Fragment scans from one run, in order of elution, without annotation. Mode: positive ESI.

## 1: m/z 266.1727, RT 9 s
# m/z|rel_int
59.0500|0.6
65.0385|0.7
88.1168|0.6
115.0731|0.8
117.0698|0.9
122.0320|0.7
123.0175|0.5
123.0812|0.5
149.0235|16.7
150.0260|20.7
164.9310|0.6
164.9539|3.3
165.0022|3.1
181.0653|0.7
182.9641|3.3
191.0703|1.0
192.9623|1.4
206.0848|0.9
206.1175|0.5
207.1847|0.5
224.1003|2.0
224.9695|2.2
231.1238|1.7
231.1599|1.3
249.1119|1.6
249.1718|2.5
249.1925|1.6
266.1731|100.0

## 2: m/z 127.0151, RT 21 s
# m/z|rel_int
64.9794|1.4
78.9936|5.7
80.9726|0.5
94.9879|12.2
109.0030|35.7
112.9973|6.9
127.0127|100.0

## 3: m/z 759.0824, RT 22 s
# m/z|rel_int
135.0031|15.0
186.9950|10.5
213.0266|30.1
244.9543|12.4
268.9976|31.9
295.0275|24.9
299.0086|23.5
329.0231|20.1
348.9748|13.5
377.0333|51.4
430.9861|15.0
431.0120|15.0
431.0694|34.3
440.9733|12.8
452.9999|15.4
522.9825|26.4
523.0342|16.6
523.2315|20.7
541.0470|43.2
594.9932|30.9
595.0702|39.2
611.2538|60.4
616.9845|11.2
623.0447|15.8
623.2472|100.0
638.9250|16.0
676.9276|18.8
677.0189|51.8
687.3152|21.4
698.9058|28.1
698.9600|44.3
699.0155|50.3
728.8886|12.2

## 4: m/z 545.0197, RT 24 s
# m/z|rel_int
104.9925|1.8
135.0027|39.9
186.9948|7.8
217.0066|9.1
217.0812|4.9
244.9584|1.4
268.9990|11.9
299.0093|100.0
299.0827|2.3
320.9325|1.9
351.0050|1.3
381.0114|8.4
381.0888|6.3
402.9300|1.6
433.0014|2.6
433.0434|1.7
462.9516|1.2
463.0164|30.4
463.2037|1.4
466.9633|1.9
484.9283|2.9
484.9482|2.0
508.9641|1.0
545.0198|57.1

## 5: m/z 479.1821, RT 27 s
# m/z|rel_int
128.9549|2.6
232.9756|3.6
306.0845|4.1
335.1228|2.1
363.1777|1.1
407.1513|4.7
419.0943|1.2
420.9744|1.2
479.1855|100.0

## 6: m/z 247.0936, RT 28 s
# m/z|rel_int
89.0613|4.3
104.9904|4.6
120.0864|2.5
131.0894|5.2
135.0795|10.5
147.0831|13.7
155.1059|19.8
164.9203|17.2
173.0940|7.5
187.1131|18.6
187.1490|12.4
205.1259|9.7
205.1603|9.7
229.2370|3.4
230.1439|20.6
247.0956|100.0

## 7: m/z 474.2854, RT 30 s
# m/z|rel_int
88.0762|5.7
88.1133|100.0
387.1811|2.1
474.2867|76.5

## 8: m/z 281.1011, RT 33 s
# m/z|rel_int
57.0337|1.6
61.0301|8.1
69.0362|11.5
81.0346|2.0
85.0358|3.0
85.0443|2.0
91.0532|5.6
93.0456|3.2
98.9749|1.6
100.9771|3.3
107.0854|14.8
111.0518|3.4
119.0504|46.9
119.0841|5.4
121.0274|4.8
121.0317|2.4
123.0309|1.8
129.0554|9.3
131.0848|6.2
135.0807|45.5
137.0805|2.6
147.1168|4.0
149.0225|37.1
150.0269|84.4
151.0292|100.0
151.0786|8.0
159.0332|4.1
161.0048|15.2
161.0306|4.2
180.9760|4.4
206.0893|9.4
207.0919|10.2
220.9675|4.9
221.1394|6.5
263.1652|1.8
281.0988|17.4

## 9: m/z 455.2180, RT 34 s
# m/z|rel_int
69.0466|13.0
88.1118|4.5
121.0645|1.3
136.0834|1.4
387.1806|9.3
395.1932|7.1
455.2201|100.0

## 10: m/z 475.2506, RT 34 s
# m/z|rel_int
59.0634|2.8
88.0762|4.7
88.0841|1.1
88.1135|100.0
89.0802|2.5
89.1162|24.2
105.0715|1.1
119.0858|1.0
251.0454|1.2
307.1090|2.5
363.1710|3.4
387.1865|2.5
414.9627|1.7
416.2193|1.9
419.2375|2.5
473.7505|1.5
475.2570|25.0

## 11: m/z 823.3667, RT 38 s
# m/z|rel_int
409.1640|27.8
437.1960|100.0
823.3703|25.5

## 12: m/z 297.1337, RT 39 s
# m/z|rel_int
81.0719|6.8
105.0705|10.1
133.0647|100.0
149.0286|21.5
149.1322|3.1
150.0267|15.1
253.2319|16.0
256.9665|11.1
279.2303|2.1
281.0504|4.2
297.1356|44.3

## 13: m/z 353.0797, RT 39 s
# m/z|rel_int
74.0966|2.2
128.9529|2.2
232.9240|3.9
353.0795|100.0

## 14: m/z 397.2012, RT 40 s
# m/z|rel_int
119.0865|46.6
133.0667|10.2
171.1152|2.3
216.9497|10.4
256.9632|8.5
338.9679|6.5
379.2815|6.9
397.2063|100.0

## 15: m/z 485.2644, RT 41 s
# m/z|rel_int
59.0668|3.8
71.0611|36.7
124.9926|3.7
219.0335|10.3
235.1208|1.5
381.0027|1.9
424.9713|6.1
425.0615|2.0
425.1222|14.3
425.1654|6.1
425.1866|6.1
485.2673|100.0

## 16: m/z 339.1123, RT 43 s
# m/z|rel_int
88.1139|0.6
98.9778|2.6
114.9606|1.7
123.0807|0.8
158.9973|1.6
174.9389|0.6
180.9778|2.5
198.9614|0.5
212.9759|0.6
214.9534|1.7
218.9256|1.7
219.0163|1.4
227.0862|0.7
236.9535|1.3
252.8859|0.5
254.9464|0.9
256.9650|21.9
257.0033|1.4
257.0359|0.7
260.8774|0.8
274.9764|4.6
278.9182|1.2
278.9550|1.0
279.0055|1.0
279.0629|1.3
279.1971|0.8
279.2114|0.6
279.2413|0.8
293.0561|0.8
296.9588|0.6
303.1561|0.6
321.1853|1.5
321.2827|0.9
322.2314|2.2
339.1123|100.0

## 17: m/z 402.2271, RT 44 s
# m/z|rel_int
88.0770|2.8
88.1130|100.0
119.0852|1.3
257.0007|1.2
275.0133|1.4
283.2641|6.8
342.1000|1.8
342.1941|1.6
367.2881|1.8
384.2928|1.1
385.2086|1.2
385.2975|1.2
402.2292|13.8

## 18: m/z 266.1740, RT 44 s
# m/z|rel_int
98.9787|5.2
122.0329|14.4
133.1033|6.0
149.0257|38.5
150.0253|23.8
164.9497|8.9
165.0036|4.5
206.0902|10.0
228.2316|2.6
249.1835|2.7
249.2111|24.6
266.1737|100.0

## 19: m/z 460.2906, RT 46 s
# m/z|rel_int
69.0350|2.5
74.1011|2.3
107.0862|1.6
111.0435|1.2
115.0559|1.9
117.0695|1.6
119.0861|79.0
133.0625|1.6
135.0803|23.2
147.0659|2.0
171.1161|1.8
277.1174|1.5
281.1393|12.6
295.1199|1.9
397.2018|1.4
415.2130|100.0

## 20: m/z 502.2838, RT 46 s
# m/z|rel_int
88.0772|3.5
88.1132|100.0
119.0865|4.1
415.2089|6.0
502.2817|16.4

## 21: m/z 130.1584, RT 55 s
# m/z|rel_int
57.0729|2.9
74.0983|5.0
88.1147|18.9
130.1581|100.0

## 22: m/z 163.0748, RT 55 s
# m/z|rel_int
50.0167|1.3
51.0264|5.4
53.0409|5.9
77.0407|41.7
91.0561|1.2
95.0508|2.2
103.9595|1.1
105.0346|100.0
163.0751|64.7

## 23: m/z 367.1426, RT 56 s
# m/z|rel_int
59.0629|0.8
81.0724|1.3
88.1124|19.2
89.1152|6.6
163.0756|2.3
367.1422|100.0

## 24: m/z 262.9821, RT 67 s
# m/z|rel_int
82.9981|4.8
98.9750|2.2
100.9718|0.9
100.9803|0.9
101.0088|21.1
101.9471|3.8
101.9719|1.3
104.9925|58.5
111.0091|0.9
119.0176|3.6
119.0261|1.4
128.9551|1.1
132.1372|3.7
142.9784|2.6
142.9975|2.1
143.0178|4.4
143.0542|29.7
161.0301|4.9
161.0663|6.2
162.0047|3.8
162.0310|2.2
163.0270|2.0
180.9776|10.8
203.0759|5.0
203.1122|23.1
204.9398|0.6
220.9736|2.6
244.9350|2.8
262.9819|100.0

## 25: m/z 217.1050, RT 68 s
# m/z|rel_int
98.9751|28.9
115.9565|7.3
116.9896|4.4
157.0172|17.6
180.9805|1.8
217.1039|100.0

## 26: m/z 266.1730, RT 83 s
# m/z|rel_int
88.1149|1.1
104.9934|1.7
121.0262|3.1
149.0227|24.9
150.0268|35.1
164.9618|2.6
165.0007|1.1
165.0098|1.6
181.0168|1.6
192.9579|0.9
206.0891|1.7
224.9450|0.6
266.1737|100.0

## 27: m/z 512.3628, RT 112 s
# m/z|rel_int
86.0975|1.3
87.1013|0.6
124.9997|2.0
127.0031|0.7
184.0730|47.5
185.0763|21.9
186.0774|16.7
327.2016|0.8
327.2889|1.0
494.3522|4.9
495.3923|1.0
510.7299|0.6
512.3624|100.0

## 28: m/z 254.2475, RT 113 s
# m/z|rel_int
85.0388|10.3
100.0742|22.9
102.1316|3.8
115.0746|4.0
127.0883|9.8
151.0947|5.1
163.0739|1.6
181.0843|6.7
237.1113|9.6
237.1745|13.4
254.2478|100.0

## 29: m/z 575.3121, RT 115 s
# m/z|rel_int
59.0616|16.5
59.0756|2.1
150.0245|1.0
235.1379|0.6
280.1624|2.1
335.1265|0.8
338.9612|0.8
411.2336|3.4
412.3084|3.4
516.2833|0.9
517.3804|4.7
575.3133|100.0

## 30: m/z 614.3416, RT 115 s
# m/z|rel_int
89.0609|1.0
104.1067|4.6
133.0866|3.5
146.9822|3.7
177.1074|1.5
203.0039|1.1
221.1396|1.1
262.0854|1.2
265.1682|1.2
327.2913|1.7
371.2308|2.1
415.2524|10.4
451.2190|16.6
473.2650|38.2
532.3381|100.0
554.3194|9.6
597.4618|5.0
614.3401|67.1

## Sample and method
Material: lipid standards
Run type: standard
Project: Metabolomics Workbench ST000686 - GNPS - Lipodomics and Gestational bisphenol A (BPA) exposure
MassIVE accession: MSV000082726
